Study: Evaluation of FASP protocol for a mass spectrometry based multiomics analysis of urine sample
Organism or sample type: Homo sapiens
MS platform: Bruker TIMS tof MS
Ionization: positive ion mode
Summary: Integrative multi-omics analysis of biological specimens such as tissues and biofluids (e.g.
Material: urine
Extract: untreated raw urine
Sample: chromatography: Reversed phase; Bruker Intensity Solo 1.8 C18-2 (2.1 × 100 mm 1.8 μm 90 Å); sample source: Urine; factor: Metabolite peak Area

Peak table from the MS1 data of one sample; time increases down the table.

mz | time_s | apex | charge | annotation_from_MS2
360.318 | 3 | 5.0e4 | 1 |
301.207 | 3 | 4.3e4 | 1 |
329.238 | 3 | 3.7e4 | 1 |
437.180 | 3 | 2.8e4 | 1 |
685.426 | 3 | 2.0e4 | 1 |
375.245 | 3 | 1.9e4 | 1 |
413.260 | 3 | 1.9e4 | 1 |
270.974 | 3 | 1.7e4 | 1 |
465.211 | 3 | 1.7e4 | 1 |
393.292 | 3 | 1.6e4 | 1 |
641.139 | 3 | 1.3e4 | 1 |
369.193 | 3 | 1.2e4 | 1 |
301.136 | 3 | 1.2e4 | 1 |
331.219 | 3 | 1.2e4 | 1 |
573.153 | 3 | 1.1e4 | 1 |
397.224 | 3 | 1.1e4 | 1 |
365.297 | 3 | 1.1e4 | 1 |
409.156 | 3 | 3.0e4 | 1 |
245.132 | 3 | 1.1e5 | 1 |
289.158 | 3 | 8.0e4 | 1 |
419.270 | 3 | 1.1e4 | 1 |
90.975 | 3 | 1.8e5 | - |
231.117 | 3 | 1.2e4 | - |
226.948 | 3 | 4.9e5 | 1 |
430.907 | 3 | 2.3e5 | - |
362.921 | 3 | 2.2e5 | 1 |
158.961 | 3 | 7.5e4 | - |
1178.758 | 3 | 1.1e4 | - |
634.866 | 4 | 8.7e4 | 1 |
838.825 | 4 | 7.6e4 | 1 |
1042.785 | 4 | 2.3e4 | 1 |
566.880 | 4 | 1.2e5 | 1 |
702.853 | 4 | 1.1e5 | 1 |
770.839 | 4 | 8.4e4 | 1 |
839.327 | 4 | 1.0e4 | 1 |
873.320 | 4 | 9.9e3 | 2 |
294.934 | 4 | 4.0e4 | - |
736.846 | 4 | 2.1e4 | 1 |
498.894 | 4 | 1.0e5 | 1 |
804.832 | 4 | 3.3e4 | - |
431.911 | 4 | 1.8e4 | 1 |
1008.792 | 4 | 1.3e4 | - |
1076.778 | 4 | 1.1e4 | - |
805.334 | 4 | 1.0e4 | - |
906.812 | 4 | 5.0e4 | 1 |
872.818 | 4 | 3.2e4 | - |
974.798 | 4 | 3.4e4 | 1 |
1110.772 | 4 | 1.7e4 | - |
940.805 | 4 | 2.1e4 | - |
303.023 | 42 | 2.5e4 | - |
56.964 | 43 | 1.6e4 | - |
142.999 | 44 | 2.0e4 | 1 |
127.022 | 44 | 2.9e4 | 1 |
242.992 | 44 | 1.9e4 | - |
129.038 | 44 | 1.2e4 | 1 |
84.959 | 45 | 8.4e4 | 1 |
198.937 | 45 | 5.6e4 | 1 |
68.981 | 45 | 3.6e4 | - |
71.951 | 45 | 2.5e4 | - |
243.016 | 45 | 2.4e4 | - |
256.978 | 45 | 2.3e4 | 1 |
241.001 | 45 | 2.0e4 | 1 |
83.033 | 45 | 1.6e4 | - |
182.960 | 45 | 1.6e4 | - |
86.992 | 45 | 1.5e4 | - |
442.872 | 45 | 1.5e4 | 1 |
258.993 | 45 | 1.5e4 | 1 |
274.945 | 45 | 1.0e4 | - |
214.914 | 45 | 6.8e4 | 1 |
258.969 | 45 | 2.5e4 | 1 |
328.893 | 45 | 2.0e4 | 1 |
458.849 | 45 | 1.7e4 | 1 |
344.870 | 45 | 1.4e4 | 1 |
312.915 | 45 | 1.1e4 | 1 |
272.955 | 45 | 1.0e4 | 1 |
418.871 | 48 | 1.2e4 | 1 |
350.886 | 48 | 1.1e4 | 1 |
334.909 | 48 | 1.1e4 | 1 |
486.857 | 49 | 1.1e4 | 1 |
304.890 | 49 | 4.6e4 | 1 |
288.916 | 49 | 4.3e4 | 1 |
320.864 | 49 | 3.5e4 | 1 |
424.888 | 49 | 1.5e4 | 1 |
440.863 | 50 | 1.7e4 | 1 |
272.940 | 50 | 1.2e4 | - |
90.975 | 50 | 1.0e4 | - |
456.837 | 50 | 9.7e3 | 1 |
242.922 | 51 | 4.6e4 | 1 |
258.895 | 51 | 4.1e4 | 1 |
226.948 | 51 | 2.3e4 | - |
274.869 | 51 | 1.9e4 | 1 |
38.963 | 52 | 5.4e4 | - |
122.922 | 52 | 3.0e4 | - |
189.157 | 52 | 1.2e4 | 1 | C9H21N2O2+
264.841 | 53 | 1.2e4 | - |
248.867 | 53 | 1.4e4 | - |
232.893 | 53 | 1.3e4 | - |
112.894 | 56 | 7.7e4 | - |
114.891 | 56 | 3.6e4 | - |
80.947 | 56 | 1.3e4 | - |
96.920 | 56 | 1.2e4 | - |
219.023 | 65 | 1.2e4 | - |
152.020 | 67 | 5.3e4 | 1 |
162.110 | 67 | 1.2e4 | 1 | C7H16NO3+
265.077 | 68 | 6.0e4 | 1 |
362.161 | 68 | 1.0e4 | 1 |
249.103 | 68 | 7.8e4 | 1 |
136.046 | 69 | 4.1e4 | 1 |
114.064 | 70 | 7.6e4 | 1 | C4H8N3O+
44.049 | 70 | 1.8e4 | 1 |
227.122 | 72 | 3.5e4 | 1 |
138.053 | 74 | 1.1e4 | 1 | C7H8NO2+
203.147 | 75 | 5.4e4 | 1 | C8H19N4O2+
229.126 | 76 | 2.4e4 | 1 | C9H17N4O3+
144.100 | 78 | 2.4e4 | - |
335.090 | 78 | 1.0e4 | 1 |
365.100 | 80 | 2.1e4 | 1 |
229.115 | 87 | 8.9e4 | 1 |
70.064 | 87 | 2.2e4 | 1 |
274.088 | 87 | 1.2e4 | - |
259.088 | 87 | 2.4e4 | 1 |
127.048 | 89 | 1.0e4 | - | C5H7N2O2+
212.100 | 90 | 4.5e4 | 1 | C9H14N3O3+
124.085 | 90 | 1.2e4 | 1 | C6H10N3+
160.131 | 91 | 1.4e4 | - | C8H18NO2+
203.136 | 92 | 5.8e4 | 1 | C9H19N2O3+
231.167 | 92 | 1.2e4 | 1 |
242.011 | 94 | 1.1e4 | - | C6H12NO5S2+
86.095 | 98 | 1.5e4 | 1 |
217.151 | 101 | 1.5e5 | 1 |
84.080 | 102 | 1.6e4 | 1 |
217.126 | 103 | 1.3e5 | 1 |
269.120 | 105 | 9.9e4 | 1 | C11H16N4O4 [M+H]+
156.074 | 105 | 1.3e4 | 1 |
204.120 | 106 | 1.5e5 | 1 |
85.027 | 106 | 3.4e4 | 1 | C4H5O2+
278.119 | 106 | 1.5e4 | 1 |
145.047 | 106 | 1.0e4 | - |
60.080 | 106 | 1.9e4 | - |
256.100 | 108 | 1.0e4 | - |
267.055 | 111 | 4.0e4 | 1 |
155.043 | 112 | 1.5e4 | 1 |
209.052 | 112 | 6.9e4 | 1 |
245.073 | 113 | 4.3e4 | 1 | C9H13N2O6+
179.042 | 113 | 1.7e4 | 1 |
261.141 | 113 | 1.3e4 | - |
191.042 | 114 | 1.7e4 | - |
344.140 | 114 | 1.7e4 | - |
142.084 | 114 | 1.4e4 | - | C7H12NO2+
357.044 | 116 | 1.2e4 | - |
286.136 | 128 | 5.5e4 | 1 |
181.069 | 128 | 2.6e4 | 1 | C7H9N4O2+
188.100 | 128 | 1.3e4 | 1 | C7H14N3O3+
229.151 | 129 | 6.3e5 | 1 |
126.064 | 129 | 1.4e4 | 1 |
230.121 | 129 | 1.3e4 | 1 |
199.080 | 129 | 1.1e4 | 1 |
70.064 | 129 | 2.2e4 | 1 |
247.125 | 130 | 1.1e4 | - |
282.115 | 131 | 2.1e5 | 1 |
150.075 | 131 | 6.3e4 | 1 |
72.080 | 131 | 1.9e4 | - |
302.082 | 132 | 3.2e4 | 1 |
220.116 | 132 | 2.0e4 | 1 | C10H14N5O+
341.042 | 133 | 1.4e4 | 1 |
215.136 | 133 | 1.1e4 | - |
361.057 | 133 | 2.7e4 | - |
169.033 | 134 | 1.5e5 | 1 | C5H5N4O3+
210.058 | 134 | 3.7e4 | 1 |
61.039 | 134 | 3.4e4 | 1 |
337.059 | 134 | 1.3e4 | 1 | C10H9N8O6+
68.996 | 134 | 1.1e4 | - |
248.145 | 134 | 9.6e3 | 1 |
166.070 | 137 | 2.2e4 | 1 |
262.125 | 137 | 5.5e4 | 1 |
70.064 | 139 | 5.0e4 | 1 |
60.080 | 139 | 2.9e4 | - |
137.044 | 139 | 2.9e4 | 1 |
56.049 | 139 | 2.0e4 | - |
85.027 | 139 | 1.9e4 | - |
142.084 | 139 | 1.7e4 | - |
58.064 | 139 | 1.4e4 | - |
84.043 | 139 | 1.3e4 | - |
505.085 | 139 | 1.2e4 | 1 |
46.065 | 139 | 1.1e4 | - |
130.048 | 140 | 3.2e4 | 1 |
215.013 | 141 | 3.2e4 | - |
346.119 | 143 | 4.1e4 | 1 |
235.115 | 147 | 1.8e4 | 1 |
220.116 | 149 | 1.3e4 | 1 |
231.142 | 152 | 3.1e4 | 1 |
202.116 | 161 | 3.0e4 | - | C8H16N3O3+
469.099 | 164 | 2.5e4 | - |
262.124 | 168 | 1.0e4 | - |
182.078 | 185 | 3.1e4 | - | C9H12NO3+
204.131 | 186 | 1.4e4 | 1 |
70.064 | 191 | 3.7e4 | - |
60.080 | 191 | 1.5e4 | - |
142.084 | 191 | 1.4e4 | - |
71.059 | 191 | 1.2e4 | - |
